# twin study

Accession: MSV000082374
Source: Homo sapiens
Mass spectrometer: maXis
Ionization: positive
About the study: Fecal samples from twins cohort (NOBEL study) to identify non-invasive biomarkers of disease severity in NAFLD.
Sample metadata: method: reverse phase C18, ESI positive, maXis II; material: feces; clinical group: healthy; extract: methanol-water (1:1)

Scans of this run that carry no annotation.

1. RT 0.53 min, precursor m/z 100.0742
97.0087 | 100; 100.0741 | 90; 98.0051 | 69; 88.9996 | 32; 88.0042 | 31; 88.0192 | 18; 74.9286 | 10; 89.9994 | 10; 83.9954 | 7; 91.9430 | 7; 90.9991 | 6

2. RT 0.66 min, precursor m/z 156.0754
156.0744 | 100; 150.9641 | 16; 141.0555 | 12; 95.0817 | 11; 81.0334 | 9; 111.9835 | 8; 124.0517 | 8; 92.0241 | 8; 127.1428 | 7; 113.9599 | 7; 95.0573 | 5; 152.9059 | 4; 125.8570 | 4

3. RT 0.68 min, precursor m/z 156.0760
156.0745 | 100; 95.0841 | 18; 139.0191 | 12; 109.0518 | 11; 150.9886 | 10; 150.9560 | 10; 141.0500 | 9; 112.0442 | 9; 139.0732 | 8; 92.9433 | 8; 113.9629 | 7

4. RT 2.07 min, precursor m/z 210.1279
210.1270 | 100; 112.0760 | 7; 164.0153 | 5; 150.9329 | 4; 152.0978 | 4

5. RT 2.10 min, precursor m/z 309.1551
309.1585 | 100; 280.1243 | 44; 225.0722 | 26; 275.0923 | 19; 276.1045 | 12; 214.0238 | 12; 293.1141 | 12; 187.0334 | 11; 247.2436 | 11; 81.0689 | 10; 181.0445 | 10; 271.0430 | 9; 253.8814 | 9; 279.9006 | 9; 268.7921 | 8; 199.0290 | 8; 287.9271 | 7; 109.0899 | 7; 168.0554 | 7; 181.1615 | 7; 201.0160 | 7; 139.0522 | 7; 254.0693 | 7; 255.0652 | 7; 262.1180 | 6; 201.0316 | 6; 127.1074 | 6; 238.0173 | 6; 263.2579 | 6; 278.7200 | 6; 307.2163 | 6; 130.0417 | 6; 242.0581 | 6; 247.0473 | 6; 265.0438 | 6; 282.6926 | 6

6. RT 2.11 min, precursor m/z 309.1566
309.1571 | 100; 275.0944 | 24; 280.1245 | 19; 225.0821 | 9; 231.0643 | 9; 247.2408 | 8; 183.0441 | 6; 92.0536 | 5; 167.0540 | 5; 181.0508 | 5; 263.2392 | 5; 181.0251 | 5; 304.0659 | 5; 253.9967 | 4; 277.1010 | 4; 113.0355 | 4; 173.0505 | 4; 262.0508 | 4; 273.1386 | 4; 229.0373 | 4; 255.0347 | 4; 307.2331 | 4; 132.0634 | 4; 179.9654 | 4; 187.0708 | 4; 189.0153 | 4; 253.0927 | 4; 262.1506 | 4; 276.0924 | 4; 280.7427 | 4; 207.0763 | 3; 226.0742 | 3; 243.0254 | 3; 291.1235 | 3; 263.0662 | 3; 305.2028 | 3

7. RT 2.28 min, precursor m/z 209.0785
209.0755 | 100; 143.9960 | 11; 84.9597 | 10; 182.0580 | 9; 135.0423 | 7; 193.1558 | 7; 146.0573 | 6; 204.9590 | 4

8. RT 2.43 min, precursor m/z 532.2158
473.1421 | 100; 532.2172 | 80; 474.1450 | 16; 231.0641 | 6; 297.1164 | 6; 475.1475 | 5; 254.0852 | 5; 220.0325 | 5; 267.0576 | 5; 342.1099 | 5; 279.0603 | 4; 405.7027 | 4; 237.0789 | 4; 206.0707 | 4; 342.1735 | 4; 104.0598 | 3; 366.9583 | 3; 295.0983 | 3; 90.0923 | 3; 194.0659 | 3; 265.0837 | 3; 282.0796 | 3; 250.0602 | 3; 340.1499 | 3; 409.1497 | 3

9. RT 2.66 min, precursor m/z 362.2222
89.0581 | 100; 177.1121 | 80; 133.0851 | 76; 155.0971 | 34; 102.0667 | 32; 80.0530 | 31; 124.0770 | 25; 221.1384 | 24; 351.2018 | 17; 87.0452 | 15; 188.1013 | 13; 164.1052 | 12; 146.0940 | 11; 131.0689 | 10; 243.1482 | 9; 232.1303 | 7; 359.1750 | 7; 351.6992 | 6; 359.6833 | 6; 146.0751 | 6; 166.0871 | 6; 265.1636 | 6; 210.1124 | 5; 90.0622 | 5; 134.0904 | 5; 327.2030 | 5; 117.0870 | 5; 191.1309 | 5; 283.1919 | 5; 360.1864 | 5; 276.3326 | 4

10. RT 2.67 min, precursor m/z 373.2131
133.0833 | 100; 89.0601 | 75; 177.1136 | 42; 144.0785 | 31; 166.0907 | 28; 155.0984 | 24; 165.0640 | 16; 224.0739 | 16; 212.1305 | 15; 264.1536 | 15; 87.0405 | 13; 227.0758 | 12; 336.1175 | 12; 353.9569 | 12; 109.0603 | 12; 115.0468 | 12; 241.0553 | 12; 347.0327 | 12; 221.1383 | 12; 239.1131 | 11; 286.1082 | 11; 99.0371 | 11; 215.1108 | 11; 270.0806 | 11; 355.1221 | 11; 199.0778 | 10; 102.0898 | 10; 120.0436 | 10; 313.0206 | 9; 371.2566 | 9; 225.1661 | 9; 298.1362 | 9; 132.0765 | 8; 287.1350 | 8; 191.0830 | 8; 192.0301 | 7

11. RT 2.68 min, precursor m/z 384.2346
133.0842 | 100; 89.0584 | 75; 177.1113 | 65; 155.0970 | 46; 188.1036 | 27; 102.0672 | 26; 199.1249 | 25; 221.1373 | 20; 373.2087 | 20; 166.0894 | 17; 124.0803 | 17; 146.0925 | 16; 381.7014 | 15; 80.0530 | 12; 373.7104 | 11; 232.1238 | 10; 87.0425 | 9; 381.1977 | 8; 283.1766 | 7; 265.1769 | 7; 144.0732 | 7; 142.0916 | 6; 243.1450 | 6; 380.1991 | 6; 164.1010 | 6; 380.1314 | 6; 382.7060 | 6; 337.0826 | 6; 382.1326 | 5; 134.0893 | 5; 210.1161 | 5; 378.1974 | 5; 195.1298 | 5

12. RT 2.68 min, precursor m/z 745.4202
745.4239 | 100; 474.2585 | 10; 720.8065 | 9; 87.1072 | 6; 743.5751 | 6; 129.1062 | 6; 195.0887 | 6; 134.0932 | 6; 227.0711 | 6; 258.9423 | 6; 412.1768 | 6; 491.1969 | 5; 629.7397 | 5; 125.0387 | 5; 331.1006 | 5; 588.0001 | 5; 698.9703 | 5; 166.0856 | 5; 200.0925 | 5; 219.1506 | 5; 361.1450 | 5; 550.2650 | 5; 703.7744 | 5; 190.1135 | 5; 283.1316 | 5; 317.1769 | 5; 387.0928 | 5; 565.1643 | 5; 226.0990 | 5; 235.0230 | 5; 665.7916 | 5; 694.3353 | 5; 202.9141 | 4; 229.1293 | 4; 247.1278 | 4; 318.1172 | 4

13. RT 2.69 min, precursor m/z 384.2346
177.1127 | 100; 89.0585 | 79; 133.0846 | 51; 155.0989 | 47; 102.0669 | 43; 124.0804 | 21; 87.0419 | 15; 164.1062 | 13; 199.1168 | 13; 166.0901 | 12; 134.0837 | 10; 197.0327 | 10; 221.0824 | 10; 243.1393 | 10; 264.0652 | 9; 318.1564 | 9; 373.2068 | 9; 171.0698 | 8; 146.0788 | 8; 291.0765 | 8; 374.1971 | 8; 80.0502 | 8; 207.1005 | 7; 165.0877 | 7; 188.1147 | 7; 311.0731 | 7; 171.1033 | 7; 221.1362 | 7; 137.0622 | 6; 179.1488 | 6; 211.0815 | 6; 283.1801 | 6; 367.0411 | 6

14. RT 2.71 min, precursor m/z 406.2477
89.0583 | 100; 133.0853 | 57; 124.0781 | 36; 177.1075 | 28; 146.0903 | 26; 80.0510 | 19; 166.0861 | 18; 102.0673 | 17; 403.7184 | 16; 155.0946 | 15; 349.1553 | 12; 383.1240 | 9; 193.0662 | 9; 110.0761 | 9; 337.6540 | 9; 367.1351 | 8; 204.0599 | 8; 372.0358 | 7; 292.0410 | 7; 404.1177 | 7; 154.0840 | 7; 238.0975 | 7; 322.1972 | 6; 365.6571 | 6; 188.0312 | 6; 210.1149 | 6; 275.0532 | 6; 147.0795 | 6; 220.0844 | 6; 289.1652 | 6; 350.1613 | 6; 352.1047 | 6; 386.1784 | 6; 221.1391 | 5; 404.1910 | 5

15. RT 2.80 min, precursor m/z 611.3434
593.3256 | 100; 468.2483 | 92; 344.1723 | 81; 611.3478 | 66; 343.1663 | 40; 329.1536 | 36; 212.1316 | 34; 285.1592 | 33; 469.2483 | 30; 301.1490 | 27; 211.1233 | 23; 468.2882 | 19; 594.3246 | 18; 345.1745 | 18; 331.1646 | 16; 210.1176 | 16; 290.1700 | 16; 164.0820 | 15; 343.1344 | 15; 434.1067 | 14; 83.0827 | 14; 243.1372 | 14; 156.0775 | 13; 269.1291 | 13; 466.2336 | 13; 255.1108 | 13; 254.1541 | 13; 257.1305 | 13; 417.9995 | 12; 337.1898 | 12; 118.0618 | 12; 200.1446 | 12; 272.1041 | 12; 152.0495 | 11; 262.1115 | 11; 407.0502 | 11

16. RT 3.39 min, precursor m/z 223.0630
223.0627 | 100; 207.0281 | 44; 133.0126 | 24; 190.9991 | 22; 83.0840 | 20; 169.0312 | 19; 95.0846 | 17; 101.9382 | 17; 208.0389 | 17; 209.0425 | 17; 165.9572 | 15; 126.9656 | 14; 205.1176 | 11

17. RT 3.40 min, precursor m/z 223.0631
223.0639 | 100; 207.0313 | 22; 214.1060 | 19; 123.1179 | 18; 209.0054 | 16; 159.9621 | 15; 193.0520 | 15; 160.9561 | 14; 135.0450 | 13; 212.9931 | 13; 210.0260 | 12; 160.9762 | 12; 198.9566 | 12; 170.1098 | 10; 198.9903 | 10; 200.9920 | 10; 159.9431 | 9; 141.9546 | 8; 208.0361 | 7

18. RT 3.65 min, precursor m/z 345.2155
345.2152 | 100; 285.2018 | 20; 219.0735 | 15; 184.0760 | 6; 286.1978 | 6; 168.0783 | 5; 123.0516 | 4; 206.0320 | 4; 146.0423 | 4; 335.2028 | 4; 146.0233 | 4; 306.1262 | 4; 331.2327 | 4; 198.0403 | 4; 209.0947 | 4; 261.0379 | 4; 314.1358 | 4; 84.0830 | 3; 166.0641 | 3; 203.0561 | 3; 271.1487 | 3; 287.1102 | 3; 118.0541 | 3; 118.0691 | 3; 147.0619 | 3; 212.1332 | 3; 143.0895 | 3; 156.1718 | 3; 163.0746 | 3; 192.9106 | 3; 207.0659 | 3; 329.1912 | 3; 171.0560 | 3; 205.0657 | 3; 231.9904 | 3; 254.1491 | 3

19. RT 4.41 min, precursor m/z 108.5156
87.0020 | 100; 96.0080 | 78; 104.0176 | 18; 82.9949 | 15; 86.0047 | 13; 95.0198 | 12; 94.9544 | 7

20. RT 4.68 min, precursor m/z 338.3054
338.3076 | 100; 320.2962 | 43; 303.2665 | 7; 220.0593 | 7; 119.0862 | 7; 322.3060 | 6; 189.0211 | 6; 321.3029 | 6; 96.0872 | 5; 198.1985 | 5; 169.0829 | 5; 249.2139 | 5; 123.1130 | 5; 330.9666 | 5; 217.0764 | 5; 223.1716 | 5; 95.0325 | 4; 281.1081 | 4; 336.7868 | 4; 249.0948 | 3; 263.2436 | 3; 336.2528 | 3; 220.2085 | 2; 304.2700 | 2

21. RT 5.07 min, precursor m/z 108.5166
87.0033 | 100; 96.0086 | 77; 97.9470 | 18; 97.9895 | 10

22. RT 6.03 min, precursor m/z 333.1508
333.1491 | 100; 128.9855 | 24; 189.0068 | 22; 157.0128 | 21; 174.9933 | 21; 265.0738 | 21; 331.1395 | 18; 214.0456 | 16; 131.0895 | 16; 156.9821 | 15; 267.0905 | 12; 285.1123 | 11; 146.9725 | 11; 279.0805 | 11; 276.0795 | 11; 164.9911 | 11; 277.0653 | 10; 172.9731 | 9; 205.0457 | 9; 126.9843 | 8; 155.0004 | 8; 162.9972 | 8; 213.0452 | 8; 93.0663 | 8; 165.0178 | 8; 277.0877 | 8; 328.1086 | 8; 228.9891 | 8; 191.0668 | 7; 227.0363 | 7; 227.0598 | 7; 142.9816 | 7; 152.9628 | 7; 105.0687 | 7; 208.0706 | 7; 225.0588 | 7

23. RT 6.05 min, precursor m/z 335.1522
333.1544 | 100; 203.0206 | 45; 189.0046 | 42; 198.9994 | 31; 331.1349 | 29; 225.0395 | 26; 156.9924 | 21; 167.0070 | 21; 183.0287 | 21; 157.0166 | 19; 174.9901 | 19; 217.0434 | 17; 205.0469 | 17; 144.9962 | 15; 281.0904 | 14; 170.9991 | 13; 250.0315 | 13; 189.0362 | 13; 197.0004 | 13; 131.0049 | 13; 213.0316 | 13; 146.9843 | 12; 175.0304 | 12; 205.0652 | 11; 249.0825 | 11; 205.0017 | 11; 256.0108 | 11; 279.0903 | 11; 200.0423 | 11; 193.9682 | 10; 210.9771 | 10; 277.0718 | 10; 289.8701 | 10; 79.0590 | 10; 154.9513 | 10; 155.0017 | 10

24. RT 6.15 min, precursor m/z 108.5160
87.0034 | 100; 98.0131 | 49; 105.0122 | 23; 96.0066 | 14

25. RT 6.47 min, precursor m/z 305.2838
305.2804 | 100; 164.0819 | 58; 215.9744 | 53; 91.0519 | 42; 162.9034 | 38; 303.1870 | 27

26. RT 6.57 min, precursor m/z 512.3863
142.0253 | 100; 147.1199 | 11; 369.3549 | 10; 370.3474 | 9; 164.0835 | 7; 135.1205 | 7; 107.0678 | 6; 353.1885 | 6; 83.0871 | 6; 143.0005 | 6; 127.1446 | 5; 133.1036 | 5; 318.0787 | 5; 369.0359 | 5; 481.0735 | 5; 247.0861 | 4; 462.3695 | 4; 237.0512 | 4; 123.1088 | 4; 216.1778 | 4; 371.3676 | 4; 119.0782 | 4; 365.1631 | 3

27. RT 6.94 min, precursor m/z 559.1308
559.1301 | 100; 107.0919 | 6; 225.0435 | 6; 227.0387 | 6; 287.0103 | 5; 373.0422 | 5; 356.0705 | 5; 374.0873 | 5; 229.0207 | 5; 300.0700 | 4; 293.1025 | 4; 357.0608 | 4; 557.4855 | 4; 285.0220 | 4; 179.1400 | 3; 389.9756 | 3; 228.2260 | 3; 413.2199 | 3; 274.9793 | 3; 350.2733 | 3; 361.3579 | 3; 301.0729 | 3; 355.7279 | 3; 149.1237 | 3; 203.0355 | 3; 254.8857 | 3; 281.1743 | 3; 498.5966 | 3; 556.4446 | 3; 111.1140 | 3; 271.9780 | 2; 302.0561 | 2; 403.3442 | 2; 173.9944 | 2; 209.0235 | 2; 557.4299 | 2

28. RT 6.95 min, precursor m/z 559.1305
559.1283 | 100; 225.0568 | 14; 557.4592 | 11; 357.0579 | 10; 374.0954 | 7; 223.0673 | 6; 210.1759 | 6; 209.0286 | 5; 353.2523 | 4; 222.2366 | 4; 147.1188 | 4; 158.9742 | 4; 557.0500 | 4; 228.0253 | 4; 261.1072 | 4; 299.0997 | 4; 536.1048 | 4; 233.9011 | 4; 241.0690 | 4; 365.3209 | 4; 373.1014 | 4; 496.5049 | 3; 226.0568 | 3; 286.8274 | 3; 190.9902 | 3; 283.0256 | 3; 287.1912 | 3; 311.1451 | 3; 371.1037 | 3; 161.1237 | 3; 231.0141 | 3; 409.3119 | 3; 265.9946 | 3; 300.0536 | 3; 432.0779 | 3; 243.9034 | 3

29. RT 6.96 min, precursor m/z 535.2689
535.2718 | 100; 447.2146 | 13; 419.2233 | 9; 435.2472 | 7; 433.2094 | 6; 404.1925 | 6; 389.1732 | 6; 434.2534 | 6; 405.2124 | 6; 506.2342 | 6; 433.2394 | 4; 507.2796 | 4; 403.1939 | 4; 448.2134 | 4; 406.2121 | 4; 434.2140 | 4; 461.2337 | 3; 436.2552 | 3; 420.2296 | 3; 373.1418 | 3; 388.1840 | 3; 390.1758 | 3; 431.1780 | 3; 419.1848 | 3; 449.2390 | 2; 407.2225 | 2; 437.2742 | 2; 447.2578 | 2; 374.1430 | 2; 391.1794 | 2; 463.2890 | 2; 508.2859 | 2; 365.1784 | 2; 372.1440 | 2; 391.2162 | 2; 421.2505 | 2

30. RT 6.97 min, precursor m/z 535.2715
535.2697 | 100; 447.2170 | 9; 405.2049 | 5; 419.2139 | 4; 392.1941 | 4; 435.2477 | 3; 434.2461 | 3; 404.1975 | 3; 507.2704 | 3; 431.1893 | 3; 435.2119 | 3; 436.2567 | 3; 433.2375 | 3; 407.2210 | 3; 397.3810 | 3; 449.2325 | 3; 461.2396 | 3; 406.2130 | 3; 421.2364 | 3; 420.2288 | 2; 508.2459 | 2; 434.2133 | 2; 432.1860 | 2; 448.2195 | 2; 533.2570 | 2; 272.1163 | 2; 433.2033 | 2; 509.2880 | 2; 373.1425 | 2; 403.1835 | 2; 450.2484 | 2; 437.2486 | 2; 142.0284 | 2; 510.2920 | 2; 479.2377 | 1; 375.1596 | 1

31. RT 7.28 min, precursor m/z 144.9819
121.9646 | 100; 133.9598 | 16; 75.9336 | 10; 131.9593 | 9; 144.9793 | 6

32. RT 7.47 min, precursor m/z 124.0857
124.0864 | 100; 124.0373 | 21; 123.0873 | 14; 123.9640 | 6

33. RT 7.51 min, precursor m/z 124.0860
124.0848 | 100; 83.0597 | 12

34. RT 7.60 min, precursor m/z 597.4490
597.4481 | 100; 595.4338 | 69; 316.2003 | 21; 355.0710 | 6; 356.0738 | 5; 466.1244 | 5; 217.2001 | 4; 581.4633 | 4; 302.0753 | 4; 133.1027 | 4; 287.0147 | 4; 146.0586 | 4; 95.0830 | 4; 114.0964 | 4; 405.3529 | 4; 290.2874 | 3; 300.2099 | 3; 357.0765 | 3; 579.4149 | 3; 239.0896 | 3; 317.1945 | 3; 594.4634 | 3; 279.1900 | 3; 288.2010 | 3; 291.2146 | 3; 316.1520 | 3; 201.1304 | 3; 279.0633 | 3; 582.4401 | 3; 245.1153 | 3; 83.0466 | 3; 107.0852 | 3; 580.4667 | 3; 149.1268 | 3; 217.1549 | 3; 286.9850 | 3

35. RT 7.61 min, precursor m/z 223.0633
223.0602 | 100; 209.0164 | 60; 190.9984 | 51; 151.0256 | 39; 210.0404 | 33; 140.9350 | 32; 211.0160 | 31; 171.9689 | 27; 210.0097 | 25; 200.9708 | 24; 191.9931 | 20; 156.9737 | 18; 155.9725 | 15

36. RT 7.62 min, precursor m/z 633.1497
633.1510 | 100; 357.0737 | 11; 264.2704 | 9; 373.1032 | 9; 618.6287 | 8; 223.0612 | 7; 225.0595 | 7; 226.0417 | 6; 358.0708 | 6; 630.4665 | 5; 371.1022 | 4; 299.0629 | 4; 447.1101 | 4; 210.0118 | 4; 283.0352 | 4; 372.0944 | 4; 301.0586 | 4; 287.0093 | 3; 285.0157 | 3; 267.0007 | 3; 431.0777 | 3; 629.4640 | 3; 631.4865 | 3; 355.0735 | 3; 267.9999 | 3; 445.1086 | 3; 629.6727 | 3; 356.0605 | 2; 374.0923 | 2; 630.5821 | 2; 269.0328 | 2; 446.1567 | 2; 630.5190 | 2; 284.0428 | 2; 298.0806 | 2; 446.1153 | 2

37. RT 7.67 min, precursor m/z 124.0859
124.0842 | 100; 108.0567 | 8; 107.0596 | 6; 109.8736 | 4

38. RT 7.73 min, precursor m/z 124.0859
124.0863 | 100; 123.0929 | 16; 124.0403 | 8

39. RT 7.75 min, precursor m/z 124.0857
124.0860 | 100; 83.0601 | 16; 114.0316 | 7; 95.0844 | 5

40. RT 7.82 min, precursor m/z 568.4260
568.4306 | 100; 119.0834 | 57; 476.3410 | 48; 145.1002 | 46; 143.0877 | 41; 147.1200 | 34; 93.0688 | 33; 105.0686 | 31; 175.1496 | 31; 157.1006 | 30; 131.0777 | 29; 239.1772 | 29; 128.0605 | 29; 338.2581 | 29; 566.5518 | 28; 171.1123 | 28; 173.1297 | 28; 181.1004 | 28; 142.0765 | 24; 298.2748 | 24; 134.1022 | 23; 183.1188 | 23; 169.0968 | 23; 138.1012 | 22; 179.0862 | 22; 197.1281 | 22; 210.1348 | 22; 211.1480 | 22; 129.0683 | 21; 209.1322 | 21; 323.2360 | 21; 121.0996 | 19; 280.2631 | 18; 120.0902 | 17; 245.1290 | 17; 95.0861 | 17
